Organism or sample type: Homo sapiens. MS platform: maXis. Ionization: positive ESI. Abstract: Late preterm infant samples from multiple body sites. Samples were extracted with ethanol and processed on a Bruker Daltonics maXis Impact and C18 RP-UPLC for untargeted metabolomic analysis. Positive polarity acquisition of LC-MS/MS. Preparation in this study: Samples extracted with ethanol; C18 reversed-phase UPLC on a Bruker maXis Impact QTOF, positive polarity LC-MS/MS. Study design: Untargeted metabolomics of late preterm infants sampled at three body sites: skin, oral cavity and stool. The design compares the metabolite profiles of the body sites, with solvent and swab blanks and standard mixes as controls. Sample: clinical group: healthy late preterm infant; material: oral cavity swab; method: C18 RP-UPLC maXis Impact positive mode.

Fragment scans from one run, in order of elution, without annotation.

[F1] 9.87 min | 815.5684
moz <- c(117.0923, 157.1062, 157.1230, 175.1343, 186.1265, 233.1763, 331.2112, 389.2545, 447.2958, 505.3380, 563.3804, 564.3856, 621.4229, 679.4658, 680.4679, 737.5073, 795.5490, 815.5686)
int <- c(4.2, 2.1, 2.0, 3.0, 2.5, 2.2, 1.4, 3.4, 4.8, 3.9, 4.5, 1.5, 4.1, 3.6, 1.5, 2.9, 1.8, 100.0)

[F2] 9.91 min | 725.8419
moz <- c(115.0784, 117.0927, 157.1041, 157.1235, 175.1340, 233.1817, 337.1050, 351.2222, 409.2727, 447.2969, 467.3180, 496.3345, 505.3402, 525.3563, 583.4009, 621.4240, 679.4661, 725.8405)
int <- c(3.8, 5.2, 3.8, 3.7, 9.5, 3.9, 4.2, 5.9, 5.3, 7.2, 3.9, 5.7, 6.4, 4.2, 4.1, 4.0, 6.2, 100.0)

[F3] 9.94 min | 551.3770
moz <- c(174.0741, 175.0723, 203.0957, 207.0192, 209.0339, 232.1142, 233.0743, 307.1087, 337.1064, 551.3760)
int <- c(20.7, 12.9, 22.0, 12.9, 12.9, 31.3, 15.5, 14.2, 36.8, 100.0)

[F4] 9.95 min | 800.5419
moz <- c(87.0469, 99.0830, 115.0768, 117.0920, 157.1053, 157.1233, 175.1349, 233.1757, 389.2516, 409.2708, 447.2953, 505.3401, 563.3792, 621.4216, 679.4641, 737.5117, 795.5522, 800.5459)
int <- c(8.5, 11.7, 13.0, 27.1, 14.2, 16.2, 19.4, 14.4, 17.2, 10.2, 23.9, 18.3, 20.9, 18.8, 15.5, 14.9, 11.1, 100.0)

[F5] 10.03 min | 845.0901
moz <- c(117.0924, 175.1354, 186.1262, 233.1776, 389.2557, 447.2972, 505.3408, 563.3843, 621.4243, 679.4662, 680.4676, 737.5077, 795.5521, 841.5905, 841.9264, 842.5992, 843.5820, 845.0910)
int <- c(3.8, 3.0, 2.6, 2.3, 4.7, 6.1, 4.9, 3.9, 4.4, 4.4, 2.2, 4.1, 3.4, 2.2, 3.4, 2.3, 7.5, 100.0)

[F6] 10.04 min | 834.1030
moz <- c(99.0815, 108.0872, 115.0762, 117.0926, 157.1060, 157.1230, 175.1347, 186.1257, 233.1764, 313.2023, 389.2533, 447.2951, 505.3398, 563.3812, 621.4235, 679.4658, 737.5050, 795.5534)
int <- c(32.6, 28.0, 51.5, 99.5, 42.9, 54.1, 100.0, 41.3, 63.4, 27.0, 71.6, 89.1, 79.7, 68.3, 82.0, 61.7, 52.1, 37.6)

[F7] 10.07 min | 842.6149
moz <- c(99.0816, 115.0772, 117.0919, 157.1052, 157.1229, 175.1346, 186.1262, 233.1766, 244.1663, 389.2542, 447.2978, 505.3365, 563.3810, 621.4240, 679.4644, 680.4733, 737.5086, 795.5490)
int <- c(33.8, 29.2, 82.2, 34.3, 42.4, 71.2, 60.5, 57.3, 29.3, 64.9, 100.0, 89.5, 81.0, 82.0, 87.3, 26.1, 66.6, 42.8)

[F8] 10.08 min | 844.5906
moz <- c(99.0820, 117.0927, 157.1061, 157.1229, 175.1348, 186.1260, 233.1776, 331.2125, 389.2545, 447.2958, 505.3384, 563.3811, 621.4215, 622.4247, 679.4670, 737.5078, 795.5515, 844.5900)
int <- c(1.7, 5.5, 2.1, 2.0, 3.9, 3.0, 2.5, 2.1, 4.0, 5.6, 5.5, 5.4, 5.2, 1.7, 4.7, 4.2, 3.1, 100.0)

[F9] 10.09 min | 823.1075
moz <- c(87.0453, 99.0818, 101.0985, 108.0869, 115.0771, 117.0920, 137.1077, 157.1234, 159.1398, 166.1295, 175.1348, 176.1394, 195.1507, 233.1761, 291.2196, 309.2306, 367.2731, 425.3130)
int <- c(30.2, 27.4, 6.9, 59.5, 51.1, 100.0, 32.0, 38.6, 10.8, 17.4, 65.6, 8.8, 7.1, 37.3, 14.1, 12.9, 9.1, 12.4)

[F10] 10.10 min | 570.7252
moz <- c(138.0922, 174.0748, 203.0959, 204.0922, 209.0346, 232.1185, 233.1138, 247.0525, 249.0641, 305.0939, 307.1060, 337.1066, 389.2563, 447.2927, 481.2337, 505.3383, 563.3823, 570.7236)
int <- c(4.1, 7.6, 8.8, 3.8, 3.7, 9.6, 4.5, 3.5, 6.8, 4.5, 3.6, 6.3, 5.4, 5.8, 3.7, 4.5, 5.5, 100.0)

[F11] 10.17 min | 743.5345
moz <- c(117.0925, 175.1368, 186.1274, 233.1764, 380.2486, 389.2529, 409.2692, 438.2911, 447.2939, 467.3135, 467.8183, 496.3327, 505.3339, 525.3570, 563.3801, 621.4185, 679.4641, 737.5076)
int <- c(63.6, 65.4, 46.1, 52.4, 68.7, 65.6, 100.0, 61.3, 90.8, 87.8, 49.8, 65.2, 46.8, 49.1, 47.3, 57.8, 80.6, 95.7)

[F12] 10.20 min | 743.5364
moz <- c(117.0932, 157.1225, 175.1330, 233.1766, 380.2508, 389.2519, 409.2740, 438.2940, 447.2956, 467.3153, 496.3339, 505.3391, 525.3577, 554.3773, 563.3832, 621.4251, 679.4673, 737.5035)
int <- c(84.2, 67.3, 68.8, 42.8, 48.3, 52.4, 80.5, 56.7, 88.3, 100.0, 59.2, 55.7, 41.5, 69.1, 63.5, 50.9, 62.9, 87.7)

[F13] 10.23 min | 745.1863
moz <- c(117.0925, 175.1336, 186.1253, 380.2504, 389.2507, 409.2726, 438.2915, 447.2972, 467.3155, 496.3333, 505.3409, 525.3541, 554.3725, 563.3779, 621.4222, 679.4684, 737.5121, 745.1860)
int <- c(5.2, 4.8, 5.3, 4.5, 5.8, 6.8, 9.0, 6.8, 7.4, 8.7, 5.9, 8.3, 4.8, 4.9, 5.0, 7.0, 8.7, 100.0)

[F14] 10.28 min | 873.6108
moz <- c(117.0918, 157.1055, 157.1235, 175.1346, 186.1264, 215.1468, 233.1759, 389.2537, 447.2976, 505.3395, 563.3777, 621.4228, 679.4659, 737.5079, 738.5063, 795.5463, 853.5979, 873.6104)
int <- c(4.8, 2.5, 2.6, 3.5, 4.1, 2.2, 2.4, 4.5, 5.9, 6.2, 5.7, 6.6, 5.2, 4.4, 2.6, 3.4, 2.6, 100.0)

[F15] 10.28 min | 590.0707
moz <- c(155.0778, 174.0727, 175.1332, 203.0953, 207.0185, 232.1161, 247.0438, 249.0635, 261.1375, 365.1394, 371.2433, 380.7502, 389.2553, 447.2989, 505.3399, 539.2732, 563.3821, 590.0714)
int <- c(3.7, 5.6, 3.5, 5.9, 2.4, 3.3, 2.5, 6.6, 3.0, 3.2, 2.8, 2.5, 4.1, 4.1, 6.8, 2.7, 5.1, 100.0)

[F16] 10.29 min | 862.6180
moz <- c(99.0819, 115.0764, 117.0920, 157.1057, 157.1233, 175.1350, 186.1261, 233.1776, 389.2538, 447.2970, 505.3392, 563.3797, 621.4191, 679.4648, 737.5055, 795.5460, 859.0889, 859.5917)
int <- c(29.5, 33.7, 100.0, 43.0, 52.4, 90.2, 42.8, 52.0, 50.5, 60.3, 55.1, 56.4, 57.2, 56.9, 50.0, 42.0, 44.2, 25.1)

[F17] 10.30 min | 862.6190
moz <- c(99.0813, 115.0760, 117.0923, 157.1055, 157.1232, 175.1339, 186.1256, 233.1773, 389.2524, 447.2959, 505.3382, 563.3781, 621.4189, 679.4661, 737.5082, 795.5502, 858.5876, 859.0887)
int <- c(31.0, 38.6, 100.0, 32.0, 37.7, 67.3, 32.4, 40.8, 49.5, 61.1, 51.9, 51.6, 59.4, 48.6, 46.2, 34.0, 24.2, 41.2)

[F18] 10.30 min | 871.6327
moz <- c(117.0925, 157.1048, 157.1232, 175.1341, 186.1268, 215.1463, 233.1765, 389.2552, 447.2951, 505.3366, 563.3784, 621.4227, 622.4248, 679.4651, 737.5094, 738.5105, 795.5467, 853.5915)
int <- c(100.0, 40.7, 45.0, 82.1, 56.1, 38.2, 55.8, 86.9, 90.1, 98.4, 84.7, 90.7, 32.9, 87.4, 76.0, 35.0, 62.1, 49.9)

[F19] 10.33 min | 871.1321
moz <- c(99.0820, 117.0918, 157.1056, 157.1241, 175.1341, 186.1263, 233.1770, 389.2541, 447.2979, 505.3392, 563.3812, 564.3841, 621.4254, 679.4647, 737.5066, 738.5112, 795.5533, 853.5915)
int <- c(34.7, 75.6, 58.5, 58.0, 62.9, 62.1, 52.8, 72.0, 81.2, 71.9, 79.2, 29.8, 93.5, 100.0, 67.8, 32.4, 36.8, 37.4)

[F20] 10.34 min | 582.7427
moz <- c(117.0921, 174.0771, 175.1349, 313.1997, 331.2137, 342.2205, 351.2272, 371.2414, 380.2488, 389.2518, 400.2651, 409.2736, 438.2906, 447.2976, 468.3182, 496.3323, 505.3392, 558.0197)
int <- c(91.8, 54.5, 71.8, 51.2, 43.6, 60.6, 49.0, 55.3, 71.0, 82.7, 44.9, 66.8, 56.2, 100.0, 43.3, 60.2, 77.2, 46.6)

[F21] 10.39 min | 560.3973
moz <- c(89.0609, 133.0860, 337.1046, 560.3954)
int <- c(4.5, 9.8, 4.8, 100.0)

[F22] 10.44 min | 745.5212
moz <- c(117.0919, 175.1353, 380.2468, 389.2540, 409.2706, 438.2920, 438.7930, 447.2968, 467.3100, 496.3348, 496.8372, 505.3365, 525.3552, 583.4037, 621.4229, 679.4631, 737.5067, 745.5189)
int <- c(10.6, 8.2, 6.9, 7.4, 11.7, 11.9, 6.8, 12.4, 10.6, 10.3, 6.3, 7.4, 10.0, 7.2, 8.7, 10.6, 9.6, 100.0)

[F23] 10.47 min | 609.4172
moz <- c(117.0908, 174.0729, 175.1357, 203.0915, 232.1147, 249.0641, 307.1065, 313.2006, 371.2430, 380.2472, 389.2524, 409.2717, 438.2901, 447.2958, 496.3270, 505.3387, 563.3837, 609.4170)
int <- c(2.1, 7.4, 2.3, 2.5, 3.0, 3.9, 3.2, 2.7, 3.0, 3.4, 3.3, 3.1, 2.2, 6.1, 2.0, 6.3, 4.2, 100.0)

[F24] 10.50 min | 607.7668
moz <- c(115.0767, 117.0921, 155.0792, 174.0733, 203.0956, 232.1143, 249.0650, 313.2034, 331.2121, 380.2505, 389.2514, 409.2701, 409.7708, 438.2923, 447.2951, 467.3075, 505.3349, 563.3809)
int <- c(43.3, 39.8, 34.4, 58.8, 62.7, 43.3, 42.4, 35.5, 29.9, 30.6, 79.2, 47.9, 38.6, 55.0, 100.0, 39.6, 87.7, 83.8)

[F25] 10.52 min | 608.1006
moz <- c(117.0916, 155.0792, 174.0741, 175.1341, 203.0948, 232.1152, 249.0642, 261.1375, 331.2089, 380.2470, 389.2490, 438.2907, 447.2986, 467.3120, 496.3339, 505.3372, 506.3413, 563.3782)
int <- c(47.7, 40.4, 62.9, 31.4, 57.7, 70.7, 32.3, 35.9, 29.9, 36.6, 60.7, 35.8, 100.0, 41.9, 44.6, 83.8, 30.2, 57.6)

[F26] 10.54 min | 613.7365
moz <- c(174.0740, 203.0944, 209.0313, 232.1161, 247.0478, 249.0623, 261.1383, 307.1056, 365.1490, 423.1906, 447.2970, 481.2302, 505.3388, 563.3799, 609.7532, 610.0869, 610.4213, 610.7576)
int <- c(34.3, 21.1, 18.3, 14.5, 23.3, 32.1, 14.8, 26.5, 21.5, 15.5, 21.0, 15.7, 30.5, 21.9, 14.8, 58.6, 100.0, 39.9)

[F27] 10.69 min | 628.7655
moz <- c(117.0907, 174.0722, 203.0943, 232.1163, 313.2017, 331.2102, 351.2285, 380.7534, 389.2507, 409.2715, 438.2892, 447.2944, 467.3111, 496.3319, 505.3396, 563.3782, 621.4208, 628.7660)
int <- c(3.6, 4.3, 4.8, 3.2, 3.1, 2.9, 3.1, 2.8, 6.6, 4.9, 3.5, 9.1, 3.9, 4.2, 5.0, 4.9, 7.7, 100.0)

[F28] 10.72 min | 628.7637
moz <- c(117.0915, 174.0724, 203.0945, 232.1160, 249.0658, 261.1355, 313.2021, 380.2479, 389.2531, 409.2688, 438.2893, 447.2984, 467.3134, 496.3353, 505.3361, 563.3781, 621.4211, 628.7659)
int <- c(4.2, 3.0, 4.3, 3.9, 3.0, 3.1, 2.8, 3.3, 6.7, 5.0, 3.3, 6.8, 4.7, 3.5, 6.8, 6.5, 5.7, 100.0)

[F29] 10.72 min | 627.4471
moz <- c(117.0922, 175.1351, 203.0953, 313.1996, 331.2105, 351.2271, 380.2452, 389.2522, 409.2693, 438.2952, 447.2967, 467.3136, 496.3311, 505.3374, 506.3433, 563.3790, 621.4202, 624.0359)
int <- c(53.8, 43.4, 47.5, 34.8, 37.1, 33.1, 46.1, 64.0, 46.9, 51.6, 100.0, 53.6, 46.3, 84.3, 31.9, 66.6, 75.1, 78.3)

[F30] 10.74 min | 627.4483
moz <- c(117.0917, 174.0727, 175.1336, 203.0932, 233.1777, 313.2019, 331.2098, 351.2275, 380.2507, 389.2527, 409.2694, 438.2932, 447.2938, 467.3144, 505.3394, 563.3792, 621.4224, 624.0343)
int <- c(69.7, 35.1, 45.5, 33.5, 34.1, 38.0, 39.2, 34.5, 72.6, 83.2, 58.1, 67.1, 100.0, 54.0, 82.9, 65.8, 96.0, 76.0)
